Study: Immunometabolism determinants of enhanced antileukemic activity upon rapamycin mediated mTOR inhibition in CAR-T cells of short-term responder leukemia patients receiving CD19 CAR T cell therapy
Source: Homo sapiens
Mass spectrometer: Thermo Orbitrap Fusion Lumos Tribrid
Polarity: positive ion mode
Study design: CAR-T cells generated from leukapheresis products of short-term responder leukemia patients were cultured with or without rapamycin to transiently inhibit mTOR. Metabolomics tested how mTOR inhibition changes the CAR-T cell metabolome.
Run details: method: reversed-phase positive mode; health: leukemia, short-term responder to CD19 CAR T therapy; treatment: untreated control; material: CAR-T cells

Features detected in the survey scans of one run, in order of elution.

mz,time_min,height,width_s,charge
196.1332,9.40,1.0e6,4,1
123.0804,9.41,4.0e5,7,-
125.9862,9.44,7.2e5,8,-
123.0403,9.44,3.1e5,3,-
208.1162,9.46,1.7e6,6,-
857.7627,9.49,4.6e5,3,-
735.5133,9.49,4.2e5,3,-
711.9333,9.49,3.9e5,4,-
735.3697,9.49,3.0e5,5,-
830.7546,9.51,1.4e6,5,3
712.3627,9.51,1.4e6,4,-
712.2195,9.51,1.3e6,5,-
712.0764,9.51,1.0e6,4,-
830.5877,9.51,8.7e5,4,3
712.5059,9.51,7.9e5,6,-
181.0837,9.51,6.8e5,5,1
712.6494,9.51,5.4e5,3,-
623.4435,9.51,4.3e5,4,-
830.4205,9.51,3.9e5,5,-
623.3180,9.51,3.5e5,6,-
123.0403,9.51,3.2e5,8,1
712.7922,9.51,2.9e5,5,-
735.2270,9.51,2.9e5,3,-
141.0910,9.52,4.9e5,4,-
239.1490,9.54,2.2e6,6,1
284.2069,9.54,8.8e5,5,1
261.1309,9.54,8.0e5,6,1
138.0913,9.54,6.6e5,3,-
256.1755,9.54,4.6e5,6,1
275.1102,9.54,2.9e5,6,-
128.9507,9.55,7.6e5,12,-
125.9862,9.57,7.1e5,10,-
826.0936,9.57,5.8e5,4,3
280.1907,9.57,5.7e5,4,1
708.2243,9.57,5.7e5,4,-
620.0728,9.57,4.1e5,3,-
620.1984,9.57,3.7e5,2,-
298.1863,9.57,3.3e5,6,-
118.0862,9.58,1.3e6,13,-
708.5106,9.58,8.0e5,4,-
708.3675,9.58,7.7e5,4,-
826.2607,9.58,6.6e5,4,3
619.9475,9.58,4.4e5,3,-
708.7969,9.58,3.7e5,3,-
311.1321,9.58,2.9e5,5,1
182.1087,9.59,8.0e5,4,1
138.0913,9.59,7.8e5,6,-
708.6539,9.59,7.1e5,4,-
261.1445,9.59,2.9e5,5,-
266.1751,9.61,3.6e5,4,-
343.0342,9.62,4.3e5,5,-
733.3717,9.63,1.9e6,4,-
732.9420,9.63,1.8e6,4,-
854.9304,9.63,1.4e6,5,3
641.5757,9.63,8.7e5,3,-
855.7660,9.63,6.7e5,5,-
1025.9152,9.63,6.6e5,3,-
641.7014,9.63,6.5e5,3,-
854.7633,9.63,6.1e5,4,-
733.6579,9.63,6.1e5,4,-
756.2352,9.63,5.7e5,4,-
641.4501,9.63,4.7e5,5,2
756.3788,9.63,4.5e5,4,-
1025.7146,9.63,4.5e5,4,1
1026.1149,9.63,3.8e5,4,-
882.1068,9.63,3.8e5,4,3
360.0608,9.63,3.8e5,4,-
756.0921,9.63,3.8e5,4,-
756.6650,9.63,3.6e5,2,-
756.5219,9.63,3.2e5,5,-
993.3042,9.64,2.0e6,4,1
993.9059,9.64,1.9e6,4,-
994.1061,9.64,1.2e6,3,-
732.7986,9.64,1.1e6,3,1
1241.6285,9.64,1.0e6,4,1
621.0683,9.64,8.9e5,5,1
993.1036,9.64,8.4e5,3,-
1242.1301,9.64,6.3e5,5,-
641.8259,9.64,5.4e5,4,-
1026.3164,9.64,4.3e5,4,-
621.9453,9.64,3.9e5,3,-
855.4319,9.65,1.6e6,5,-
733.5149,9.65,1.1e6,4,-
621.8202,9.65,8.7e5,3,-
1241.3777,9.65,6.4e5,4,2
1247.1238,9.65,3.0e5,3,-
641.3249,9.65,2.9e5,3,-
278.1751,9.66,5.8e5,5,1
881.9391,9.66,3.7e5,5,3
118.0862,9.67,1.1e6,5,-
130.1590,9.68,8.8e5,5,-
850.2690,9.70,5.0e5,4,3
1020.7228,9.70,4.4e5,3,-
1021.1237,9.70,3.4e5,3,-
823.2615,9.71,2.1e6,5,1
706.6558,9.71,1.8e6,5,-
729.3767,9.71,1.7e6,5,-
988.3125,9.71,1.7e6,5,-
729.2335,9.71,1.5e6,5,-
850.4362,9.71,1.1e6,3,3
729.5195,9.71,1.0e6,5,-
729.0903,9.71,9.4e5,5,-
729.6630,9.71,8.5e5,4,-
988.7136,9.71,8.0e5,4,-
638.3303,9.71,5.9e5,4,-
729.8062,9.71,5.7e5,3,-
987.7111,9.71,5.5e5,5,-
549.3997,9.71,5.3e5,3,-
638.4555,9.71,5.2e5,4,-
638.2053,9.71,4.8e5,4,-
728.9468,9.71,4.2e5,3,1
638.0797,9.71,3.2e5,4,2
705.7969,9.72,2.1e6,4,1
988.1121,9.72,1.5e6,5,1
987.9114,9.72,1.4e6,4,1
617.6979,9.72,1.2e6,3,-
988.5132,9.72,1.2e6,5,-
618.4495,9.72,9.5e5,4,-
1235.1383,9.72,7.0e5,4,-
1235.3886,9.72,6.1e5,5,-
549.5112,9.72,4.7e5,3,-
618.5751,9.72,3.5e5,6,-
1235.6393,9.72,3.4e5,4,-
549.2884,9.73,3.3e5,4,3
246.1701,9.74,1.0e6,8,1
132.0036,9.74,3.0e5,76,-
300.2018,9.78,1.8e6,4,1
283.1752,9.78,1.7e6,4,1
125.9862,9.78,7.0e5,11,-
328.2331,9.78,6.7e5,4,1
305.1574,9.78,5.7e5,4,-
111.0202,9.78,4.1e5,41,-
262.1802,9.79,1.4e6,4,1
130.1590,9.80,2.0e6,10,1
316.2120,9.80,7.3e5,4,1
314.1811,9.81,3.9e5,5,-
118.0862,9.82,1.2e6,36,-
102.0338,9.82,3.0e5,50,-
123.0403,9.84,3.9e5,22,-
128.9507,9.85,7.8e5,15,-
145.0353,9.85,7.2e5,80,-
143.0396,9.85,3.9e5,103,-
171.9930,9.86,4.0e5,162,-
128.9507,9.89,6.7e5,4,-
294.2065,9.89,3.4e5,4,1
292.1910,9.91,8.2e5,4,1
123.0804,9.92,5.2e5,29,-
327.2013,9.97,1.2e6,4,1
128.9507,9.97,7.3e5,3,-
139.0754,9.97,3.3e5,58,-
457.2656,9.97,3.2e5,6,1
349.1832,9.97,3.1e5,4,-
372.2590,9.97,2.9e5,4,1
113.9637,9.98,1.9e6,20,-
130.9664,9.98,4.3e5,7,-
138.0914,9.99,1.6e6,18,-
141.9586,9.99,7.7e5,32,-
123.0804,10.00,5.5e5,4,-
358.2070,10.01,6.3e5,5,1
115.0753,10.01,3.8e5,3,-
180.0656,10.02,2.2e6,4,1
125.0597,10.02,5.9e5,6,1
128.9507,10.03,7.4e5,12,-
139.0753,10.03,3.1e5,17,1
232.1545,10.05,3.1e5,20,-
248.2221,10.07,5.2e5,4,-
115.0753,10.09,9.0e5,7,1
276.1958,10.11,8.5e5,4,1
123.0804,10.12,6.2e5,6,-
113.9637,10.13,1.7e6,8,-
371.2274,10.13,7.5e5,5,1
306.2066,10.16,5.5e5,8,1
402.2334,10.17,6.7e5,5,1
308.2223,10.18,2.9e5,4,-
125.9862,10.19,7.2e5,6,-
123.0804,10.21,6.5e5,7,-
111.0202,10.23,5.3e5,16,-
149.0234,10.23,3.6e5,21,-
415.2538,10.25,5.6e5,5,1
125.9862,10.28,7.2e5,6,-
141.9586,10.28,7.0e5,65,-
215.1254,10.29,8.8e5,8,-
259.1159,10.29,8.6e5,4,1
446.2595,10.29,5.5e5,5,1
113.9637,10.30,1.8e6,9,1
125.9862,10.33,7.0e5,4,-
320.2221,10.33,4.7e5,5,1
123.0804,10.34,7.7e5,2,-
459.2800,10.36,5.0e5,5,1
118.0862,10.37,1.3e6,9,-
490.2857,10.42,5.4e5,5,1
167.0896,10.42,3.2e5,6,-
113.9637,10.45,1.6e6,8,-
290.2117,10.45,6.0e5,4,1
320.2222,10.45,3.9e5,5,-
111.1168,10.45,3.0e5,4,-
170.1175,10.46,3.2e5,6,-
520.3326,10.47,2.2e6,5,1
125.9862,10.47,7.0e5,111,-
169.9773,10.48,9.3e5,218,-
240.1807,10.48,5.5e5,5,-
503.3062,10.48,3.6e5,4,1
113.9636,10.49,1.5e6,6,-
868.3675,10.49,3.9e5,5,2
118.0862,10.51,1.1e6,7,-
534.3119,10.52,4.8e5,5,1
779.8825,10.52,3.9e5,4,-
659.7480,10.52,3.7e5,6,-
714.5590,10.53,1.1e6,4,-
123.0804,10.53,9.1e5,13,-
779.6099,10.53,7.1e5,4,-
857.3693,10.53,6.7e5,4,-
1071.5836,10.53,6.5e5,4,-
779.5183,10.53,6.3e5,5,-
779.4272,10.53,6.1e5,5,-
857.2688,10.53,5.9e5,4,2
952.5200,10.53,4.9e5,4,-
779.7006,10.53,4.6e5,6,-
857.5688,10.53,4.6e5,4,-
779.7915,10.53,4.5e5,6,-
714.8934,10.53,4.2e5,6,-
952.4090,10.53,4.1e5,4,3
1071.2089,10.53,3.9e5,3,2
952.2977,10.53,3.3e5,4,3
857.4691,10.54,7.0e5,4,-
714.6432,10.54,6.2e5,5,-
111.0202,10.54,6.1e5,24,-
714.4748,10.54,5.1e5,4,3
857.1694,10.54,4.6e5,3,2
1071.3325,10.54,4.2e5,4,2
1224.3799,10.54,3.4e5,6,-
659.6713,10.54,2.9e5,5,-
714.7262,10.55,6.5e5,4,-
952.8540,10.55,4.0e5,6,-
1071.4584,10.55,3.9e5,6,-
564.3588,10.56,2.0e6,4,1
113.9636,10.56,1.5e6,11,-
547.3325,10.56,3.2e5,5,-
334.2380,10.58,3.5e5,5,-
139.9822,10.60,1.0e6,30,-
578.3380,10.60,4.9e5,4,1
118.0862,10.62,1.0e6,11,1
123.0804,10.62,9.8e5,3,-
306.1914,10.62,7.5e5,41,1
450.2697,10.62,3.8e5,5,1
283.1154,10.63,4.5e5,39,-
608.3852,10.64,1.9e6,5,1
123.0804,10.67,1.0e6,4,-
284.2068,10.67,3.9e5,4,-
622.3643,10.69,4.1e5,5,1
652.4114,10.72,1.4e6,4,1
335.2241,10.72,3.1e5,8,-
336.2382,10.72,2.9e5,20,-
123.0804,10.73,1.3e6,3,-
294.1913,10.73,7.9e5,32,-
334.2383,10.74,3.1e5,6,-
450.2700,10.76,4.7e5,6,-
113.9636,10.77,1.3e6,8,-
304.2274,10.77,4.0e5,4,-
696.4382,10.78,6.5e5,5,1
237.1485,10.79,1.3e6,6,1
348.7226,10.79,5.5e5,4,2
357.2359,10.80,8.6e5,5,2
216.1595,10.80,3.5e5,10,-
334.2225,10.82,7.8e5,22,-
111.0202,10.84,7.5e5,13,-
379.2488,10.85,1.0e6,5,2
370.7353,10.85,5.6e5,4,2
123.0403,10.85,4.1e5,174,-
740.4631,10.85,3.4e5,5,1
123.0804,10.87,1.4e6,8,-
118.0862,10.87,9.8e5,5,-
218.1388,10.90,5.1e5,6,-
401.2619,10.91,8.6e5,5,2
392.7487,10.92,3.9e5,5,2
245.1384,10.93,9.7e5,5,1
285.1312,10.93,8.0e5,9,1
271.1154,10.94,8.1e5,42,-
273.1673,10.95,1.3e6,7,1
251.1853,10.95,1.1e6,7,-
300.1807,10.95,3.7e5,18,-
423.2751,10.96,7.5e5,6,2
199.9879,10.97,5.6e5,192,-
217.1063,10.97,3.3e5,8,-
287.1473,10.97,2.9e5,13,-
123.0804,10.98,1.4e6,7,-
218.2115,11.00,6.3e5,5,-
445.2880,11.00,5.6e5,5,2
274.2013,11.00,4.8e5,13,1
436.7748,11.00,3.1e5,4,2
352.2329,11.02,1.3e6,35,1
109.1012,11.05,1.5e6,3,1
201.1121,11.05,4.7e5,6,-
223.0945,11.05,3.3e5,8,-
299.1103,11.06,1.6e6,4,1
294.1550,11.06,9.3e5,4,-
322.1861,11.06,6.9e5,5,-
467.3009,11.06,4.7e5,5,2
277.1281,11.07,4.4e5,4,-
123.0804,11.08,1.5e6,5,-
299.1488,11.08,6.7e5,10,-
321.1309,11.09,8.2e5,8,-
489.3142,11.10,4.3e5,4,2
186.2217,11.11,1.4e6,5,-
345.1520,11.11,5.4e5,24,-
144.1747,11.11,3.4e5,5,-
368.2277,11.12,2.9e5,23,-
392.2278,11.13,6.0e5,6,-
274.1649,11.14,8.5e5,22,-
511.3271,11.14,3.0e5,4,2
123.0804,11.15,1.6e6,4,-
434.2746,11.16,6.4e5,6,1
219.1381,11.16,4.7e5,6,-
279.1205,11.16,4.6e5,14,-
302.1963,11.17,7.9e5,17,-
315.1438,11.20,3.6e5,5,-
118.0862,11.21,1.0e6,119,-
277.1432,11.24,3.0e5,8,-
123.0804,11.25,1.6e6,4,-
426.2698,11.25,2.9e5,39,-
244.1544,11.26,3.6e5,23,-
163.1328,11.28,1.3e6,5,1
185.1150,11.28,6.7e5,4,-
262.1649,11.28,4.6e5,31,-
330.1605,11.28,4.5e5,27,-
290.1964,11.31,9.9e5,18,-
229.1436,11.31,5.1e5,9,-
228.1596,11.31,3.2e5,5,-
434.2747,11.32,5.3e5,6,-
246.1701,11.32,3.9e5,11,-
123.0804,11.34,1.6e6,6,-
246.1337,11.38,4.8e5,7,-
198.1488,11.39,9.6e5,4,-
216.1594,11.39,6.2e5,5,-
229.1072,11.39,3.6e5,9,-
238.1417,11.39,3.3e5,4,-
410.2748,11.43,3.4e5,14,-
242.1752,11.44,1.7e6,5,1
282.1677,11.44,4.8e5,6,-
309.2274,11.45,1.0e6,6,1
331.2090,11.47,5.9e5,7,-
260.1856,11.47,3.5e5,10,-
219.0571,11.50,3.7e5,5,-
285.2061,11.51,3.2e5,11,-
183.0781,11.51,3.1e5,3,-
152.0165,11.52,1.6e6,5,-
215.1277,11.55,6.8e5,6,-
237.1103,11.55,4.3e5,18,-
233.0786,11.55,3.8e5,5,-
318.2276,11.57,6.6e5,14,-
309.1494,11.57,5.0e5,54,-
144.1383,11.59,1.3e6,6,-
327.1598,11.60,5.6e5,52,-
171.1492,11.61,4.9e5,12,-
244.1908,11.65,5.1e5,20,-
295.1526,11.67,1.4e6,14,1
335.1466,11.67,6.3e5,6,-
348.2380,11.67,6.1e5,19,-
380.1914,11.67,5.3e5,4,-
363.1648,11.67,3.2e5,4,-
334.2741,11.68,1.5e6,4,1
385.1468,11.68,8.2e5,4,-
257.1002,11.68,3.4e5,3,-
384.2591,11.68,3.0e5,6,-
167.0128,11.69,5.1e5,210,-
311.1651,11.70,9.3e5,61,1
256.1543,11.70,2.9e5,10,-
217.9567,11.73,4.4e5,5,-
242.1752,11.76,7.2e5,4,-
273.1693,11.76,3.0e5,43,-
264.1572,11.76,2.9e5,4,-
253.1618,11.77,6.7e5,54,-
102.0338,11.77,5.3e5,167,-
271.1724,11.78,1.7e6,64,-
283.1904,11.79,1.7e6,14,1
323.1836,11.79,1.2e6,35,-
251.1462,11.79,4.1e5,59,-
332.2251,11.79,3.6e5,59,-
139.0179,11.79,3.0e5,163,-
270.1599,11.80,3.2e5,55,-
252.1571,11.82,1.4e6,4,-
262.2377,11.82,6.6e5,5,-
184.1697,11.82,5.5e5,5,-
1069.5462,11.82,4.4e5,4,-
296.1836,11.82,4.2e5,5,-
166.1590,11.82,3.7e5,5,-
1222.4791,11.82,3.0e5,6,-
276.1806,11.82,3.0e5,11,-
256.1908,11.83,1.5e6,6,-
1222.1936,11.83,3.9e5,4,-
1069.6707,11.83,3.6e5,3,-
1069.7972,11.83,3.5e5,3,-
222.1468,11.87,7.0e5,6,-
183.1380,11.87,3.6e5,11,-
384.2955,11.92,8.0e5,6,-
367.2688,11.92,7.5e5,6,-
348.2896,11.92,7.3e5,4,-
258.1700,11.92,5.2e5,8,-
277.1068,11.93,5.3e5,4,-
389.2510,11.93,4.7e5,6,-
